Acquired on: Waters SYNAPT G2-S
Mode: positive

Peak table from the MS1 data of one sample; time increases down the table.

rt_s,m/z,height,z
23,116.975,3.7e2,-
27,189.047,5.7e3,-
27,143.042,5.1e3,-
28,225.987,6.5e3,-
29,291.156,2.9e3,-
30,347.122,4.1e3,-
30,189.160,3.7e3,-
32,112.053,1.8e3,-
32,250.094,1.6e3,-
32,100.076,7.5e2,-
33,225.124,6.9e3,1
33,141.066,6.4e3,-
33,705.184,5.0e3,-
33,132.102,3.9e3,-
33,689.211,1.8e3,-
33,157.061,1.5e3,-
33,251.114,1.1e3,-
33,351.070,8.9e2,-
34,110.072,6.2e3,-
34,527.158,4.9e3,1
34,129.103,3.9e3,-
34,152.082,3.9e3,-
34,248.114,3.1e3,-
34,156.077,3.1e3,-
34,102.055,2.7e3,-
34,180.077,2.1e3,-
34,125.071,1.9e3,-
34,293.063,1.7e3,-
34,277.090,1.5e3,-
34,176.091,3.4e2,-
35,170.093,5.3e3,-
35,187.108,5.0e3,-
35,132.066,3.0e3,-
35,351.176,2.2e3,-
35,333.166,1.6e3,-
35,301.950,1.6e3,-
35,176.128,1.2e3,-
35,227.064,1.1e3,-
35,147.112,9.9e2,-
35,867.237,7.5e2,-
35,184.073,6.6e2,-
35,206.103,4.7e2,-
37,110.061,6.8e3,-
37,124.087,5.8e3,-
37,166.098,4.4e3,-
37,298.094,4.1e3,-
37,337.089,3.9e3,-
37,353.112,3.2e3,-
37,183.113,2.8e3,-
37,239.139,2.4e3,-
37,291.155,2.3e3,-
37,194.093,2.0e3,-
37,211.108,1.9e3,-
37,324.096,1.7e3,-
37,241.030,1.5e3,-
37,112.076,1.3e3,-
37,216.098,1.3e3,-
37,217.068,1.3e3,-
37,258.146,1.2e3,-
37,286.092,9.9e2,-
37,269.112,9.5e2,-
37,247.079,8.9e2,-
37,192.032,8.3e2,-
37,218.103,7.4e2,-
37,276.119,6.8e2,-
37,109.076,6.2e2,-
37,232.118,5.9e2,-
37,112.022,5.3e2,-
37,325.114,3.4e2,-
38,130.123,6.6e3,-
38,268.946,4.7e3,-
38,172.061,4.5e3,-
38,252.972,4.2e3,-
38,217.155,3.7e3,-
38,261.145,3.3e3,-
38,313.052,2.4e3,-
38,138.092,2.3e3,-
38,112.113,1.5e3,-
38,444.988,1.2e3,-
38,228.048,1.1e3,-
38,232.027,8.6e2,-
38,158.027,8.1e2,-
38,236.999,8.0e2,-
38,306.119,5.9e2,-
38,222.043,5.2e2,-
38,270.943,3.6e2,-
39,167.093,7.2e3,-
39,250.038,5.2e3,1
39,186.022,4.5e3,1
39,136.062,3.9e3,-
39,152.057,3.6e3,-
39,389.020,2.1e3,-
39,204.032,1.8e3,-
39,139.097,1.8e3,-
39,273.155,1.6e3,-
39,301.041,7.8e2,-
39,199.070,4.1e2,-
40,231.171,5.0e3,-
40,210.061,5.0e3,-
40,341.047,4.0e3,-
